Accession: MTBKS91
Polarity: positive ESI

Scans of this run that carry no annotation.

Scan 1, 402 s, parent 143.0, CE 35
102.0;100 125.0;15 120.0;8

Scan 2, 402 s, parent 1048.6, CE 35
1030.6;100 1031.6;55

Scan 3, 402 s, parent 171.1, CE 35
88.9;100 72.1;8 130.0;5

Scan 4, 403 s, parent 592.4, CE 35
574.5;100 575.4;32 255.3;11

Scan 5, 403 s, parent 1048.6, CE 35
1030.6;100 1031.5;59

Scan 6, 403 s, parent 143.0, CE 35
102.0;100 125.1;16 120.0;7

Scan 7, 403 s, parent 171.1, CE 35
89.0;100 72.0;9 130.0;6

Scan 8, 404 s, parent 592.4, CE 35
574.4;100 575.4;32 255.2;10

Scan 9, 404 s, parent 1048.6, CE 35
1030.7;100 1031.6;58

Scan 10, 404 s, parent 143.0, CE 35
102.0;100 125.0;17 120.0;7

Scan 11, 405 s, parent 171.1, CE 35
89.1;100 72.0;10 130.0;8 153.1;4

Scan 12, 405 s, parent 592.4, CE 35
574.4;100 575.4;31 255.2;10

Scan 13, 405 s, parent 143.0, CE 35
102.0;100 125.1;15 120.1;6

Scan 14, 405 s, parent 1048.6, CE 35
1030.7;100 1031.6;58 916.6;4

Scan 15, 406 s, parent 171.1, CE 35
89.0;100 72.0;8 130.0;7

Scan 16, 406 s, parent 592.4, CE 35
574.4;100 575.4;33 255.2;10

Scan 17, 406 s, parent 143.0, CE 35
102.0;100 125.0;15 120.0;7

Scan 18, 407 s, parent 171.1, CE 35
89.0;100 72.0;9 130.0;9

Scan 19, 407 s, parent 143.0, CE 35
102.1;100 125.0;17 120.0;7

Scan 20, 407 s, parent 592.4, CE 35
574.4;100 575.4;35 255.2;11

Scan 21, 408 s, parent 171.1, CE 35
89.0;100 130.0;9 72.0;9 153.2;4

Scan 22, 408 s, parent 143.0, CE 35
102.1;100 125.0;19 120.0;8

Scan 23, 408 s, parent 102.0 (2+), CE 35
81.5;100 90.5;8

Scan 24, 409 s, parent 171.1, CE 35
88.9;100 130.0;10 72.1;8 153.1;4

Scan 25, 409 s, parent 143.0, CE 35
102.0;100 125.0;16 120.0;7

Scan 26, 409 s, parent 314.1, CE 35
177.0;100 145.1;4

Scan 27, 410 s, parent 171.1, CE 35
88.9;100 130.0;10 72.0;7 153.1;5

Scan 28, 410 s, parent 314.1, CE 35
177.1;100

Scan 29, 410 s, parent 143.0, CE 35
101.9;100 125.1;17 120.0;6

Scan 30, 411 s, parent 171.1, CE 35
89.0;100 130.0;11 72.0;7 153.1;6

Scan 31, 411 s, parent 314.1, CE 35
177.0;100

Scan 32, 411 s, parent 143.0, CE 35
101.9;100 125.1;17 120.0;7

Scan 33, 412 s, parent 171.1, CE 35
89.0;100 130.0;10 72.0;8 153.1;5

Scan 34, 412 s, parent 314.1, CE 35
177.1;100

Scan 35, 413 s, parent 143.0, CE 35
102.0;100 125.1;18 120.0;6

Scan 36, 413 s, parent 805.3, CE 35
773.3;100 643.3;97 522.2;71 611.2;55 787.3;26 755.3;25 684.3;24 666.3;8 737.3;7 769.3;7 642.4;6 652.2;6 682.2;6 751.3;6 643.9;5 490.3;5 599.3;5

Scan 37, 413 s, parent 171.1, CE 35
89.0;100 130.0;12 72.0;8 153.1;5

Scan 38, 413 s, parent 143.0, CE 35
102.0;100 125.0;16 120.0;6

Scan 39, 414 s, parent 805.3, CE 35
643.3;100 773.3;87 522.3;74 611.3;52 684.3;21 787.3;19 755.3;19 737.3;6 666.3;6 769.4;5 490.2;5 682.3;5

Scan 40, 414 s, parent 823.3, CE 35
661.2;100 805.3;40 629.3;36 643.3;28 538.2;25 508.2;9 773.4;8 791.4;7 700.2;7 787.3;7 769.4;6 526.3;6 357.1;5 506.2;5 670.4;4

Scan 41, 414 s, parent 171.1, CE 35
89.1;100 130.0;13 72.0;9 153.1;6

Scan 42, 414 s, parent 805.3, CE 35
643.3;100 773.3;78 522.2;76 611.2;53 787.3;17 684.3;16 755.3;16 737.3;5 666.3;5 769.3;5 682.3;5 490.2;4

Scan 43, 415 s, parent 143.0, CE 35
102.1;100 125.0;15 120.0;7

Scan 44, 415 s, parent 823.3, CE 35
661.2;100 805.3;37 629.3;35 538.2;33 643.3;29 508.2;10 791.3;7 773.3;7 700.1;7 526.2;6 787.3;6 769.3;5 506.2;5 357.1;5 611.2;4 662.0;4

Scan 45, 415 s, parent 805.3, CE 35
643.3;100 522.3;73 773.3;63 611.3;53 755.3;15 787.3;13 684.3;12 490.3;5 682.3;4 773.9;4 666.3;4 737.3;4

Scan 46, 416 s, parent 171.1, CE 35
89.0;100 130.0;12 72.0;8 153.1;6

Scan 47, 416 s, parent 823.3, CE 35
661.3;100 805.4;46 538.2;42 643.3;37 629.3;35 508.3;10 526.2;7 773.3;7 791.4;7 787.4;7 700.3;7 769.3;6 506.2;6 611.3;5 661.9;5 325.1;4 357.1;4

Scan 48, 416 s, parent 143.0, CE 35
101.9;100 125.0;14 120.0;6

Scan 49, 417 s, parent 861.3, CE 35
699.3;100 738.2;68 829.3;37 505.2;20 576.2;20 667.3;19 706.2;9 666.2;9 700.2;7 739.3;6 698.3;6 681.3;5 843.3;5 544.1;5 707.2;5

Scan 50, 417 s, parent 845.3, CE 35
683.3;100 813.3;68 651.3;34 684.3;21 814.3;20 722.3;18 489.2;10 682.3;9 652.3;8 650.3;7 691.3;6 723.3;5 690.2;4 560.3;4

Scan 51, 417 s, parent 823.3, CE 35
661.3;100 805.3;54 538.3;43 643.4;42 629.3;29 508.2;10 773.3;8 506.2;8 611.3;7 787.4;7 791.3;7 769.3;6 700.2;6 526.3;6 660.4;5

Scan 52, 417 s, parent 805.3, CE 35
643.3;100 611.3;49 522.3;44 773.3;44 787.4;14 755.3;12 684.3;8 737.3;4

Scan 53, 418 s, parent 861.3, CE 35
699.3;100 738.2;61 829.4;31 505.2;22 667.3;21 576.2;20 666.3;7 739.3;7 700.3;6 706.2;6 698.4;6 544.2;6 681.3;5 382.1;4 843.4;4 830.3;4 707.2;4

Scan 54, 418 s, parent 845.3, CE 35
683.3;100 813.3;52 651.3;40 684.2;20 722.3;16 814.3;15 489.2;10 652.3;10 682.4;6 650.3;5 560.2;5 723.3;4 691.2;4

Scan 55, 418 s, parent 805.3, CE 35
643.3;100 611.3;51 773.3;43 522.3;37 755.3;12 787.3;12 642.4;5 684.3;4

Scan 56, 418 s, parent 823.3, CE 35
661.3;100 805.4;65 643.3;61 538.2;60 629.3;26 611.3;10 506.2;9 773.3;9 508.2;8 787.4;8 769.3;7 791.4;6 804.5;6 700.3;5 526.2;4

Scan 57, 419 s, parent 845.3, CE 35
683.3;100 813.3;46 651.3;43 684.3;21 814.3;14 722.3;14 652.3;10 489.2;9 682.6;7 650.3;5 560.2;4 723.3;4

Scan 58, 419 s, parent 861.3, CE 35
699.3;100 738.2;61 829.3;25 667.3;22 576.2;22 505.2;22 700.2;6 666.2;6 544.2;6 739.2;5 698.4;5 382.1;5

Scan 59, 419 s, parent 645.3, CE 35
613.3;100 522.3;9 612.3;7 613.9;5 490.2;5

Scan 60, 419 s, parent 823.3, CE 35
661.3;100 805.3;67 643.3;63 538.2;63 629.3;21 611.3;10 773.3;9 506.2;8 787.4;8 508.2;8 769.3;5 700.3;5 791.3;5

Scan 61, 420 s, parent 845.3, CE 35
683.3;100 651.3;42 813.3;41 684.3;27 652.3;15 814.3;15 722.3;14 489.2;9 650.3;5 723.3;4 682.3;4 560.3;4

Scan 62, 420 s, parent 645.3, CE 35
613.3;100 522.2;8 612.4;6 490.2;5

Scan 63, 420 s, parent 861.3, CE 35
699.3;100 738.3;61 829.3;26 667.3;25 505.2;23 576.2;22 698.6;8 544.2;7 666.3;6 739.2;5 382.1;5 700.3;5

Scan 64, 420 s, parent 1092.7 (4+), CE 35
1419.0;100 1381.0;37 1419.8;37 1057.5;30 1382.0;25 1413.0;23 1064.4;21 1375.3;21 1059.8;21 1055.8;20 1060.6;17 1413.9;15 1376.3;13 1053.0;12 1036.2;12 1053.8;10 1065.2;10 1369.7;9

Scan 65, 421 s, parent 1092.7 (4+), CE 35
1418.9;100 1419.8;33 1381.0;32 1057.6;25 1060.0;21 1375.3;20 1412.9;20 1053.2;19 1064.3;18 1381.7;18 1056.2;15 1413.9;12 1382.4;10 1376.1;9 1031.7;9 1064.9;9 1060.9;8 1369.3;8

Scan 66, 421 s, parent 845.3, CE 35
683.3;100 651.3;43 813.3;38 684.2;24 814.3;14 722.3;13 652.2;13 489.2;10 723.3;5 682.5;5 560.2;4 650.3;4 528.2;4

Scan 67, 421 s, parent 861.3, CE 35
699.3;100 738.3;62 667.3;24 576.2;23 505.2;23 829.3;22 700.3;8 544.2;7 739.3;7 698.4;6 666.3;5 843.3;4 382.1;4

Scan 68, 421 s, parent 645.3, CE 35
613.3;100 612.4;9 522.3;8 490.2;6 492.3;5

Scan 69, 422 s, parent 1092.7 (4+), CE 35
1418.9;100 1381.2;36 1419.9;34 1060.1;24 1413.0;23 1064.3;23 1057.5;17 1382.1;16 1375.4;16 1053.4;16 1055.7;15 1376.3;14 1413.8;13 1061.0;10 1370.3;10 1048.9;9 1364.4;8 1056.6;8

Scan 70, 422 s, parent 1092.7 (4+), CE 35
1419.0;100 1420.0;38 1060.1;34 1381.0;33 1064.9;30 1382.0;23 1057.7;18 1055.8;17 1375.7;17 1413.0;14 1056.9;14 1053.2;13 1413.8;10 1054.0;9 1061.1;7 1364.1;7 1365.2;7 1370.1;7

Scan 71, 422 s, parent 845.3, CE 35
683.3;100 651.3;47 813.3;38 684.3;21 722.3;16 814.3;12 652.3;11 489.2;10 723.3;6 682.4;5 560.3;5 650.3;5 528.2;5

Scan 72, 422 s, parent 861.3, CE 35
699.3;100 738.2;68 667.3;24 829.3;24 505.2;23 576.2;22 544.2;7 666.3;7 739.2;6 700.2;6 698.5;6 382.1;4

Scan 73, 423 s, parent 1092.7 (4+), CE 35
1419.0;100 1381.0;30 1381.8;25 1419.9;23 1057.3;21 1060.0;20 1064.5;19 1413.1;19 1055.8;18 1414.0;18 1375.4;18 1053.2;15 1060.7;14 1376.1;13 1058.1;10 1364.3;9 1369.7;8 1031.8;8

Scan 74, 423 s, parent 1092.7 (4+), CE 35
1419.0;100 1419.8;43 1064.7;37 1381.1;34 1381.9;31 1060.1;29 1057.8;24 1053.3;21 1375.7;20 1413.0;20 1060.9;19 1414.0;18 1420.5;16 1055.7;14 1056.5;11 1364.6;11 1369.6;11 1027.9;10
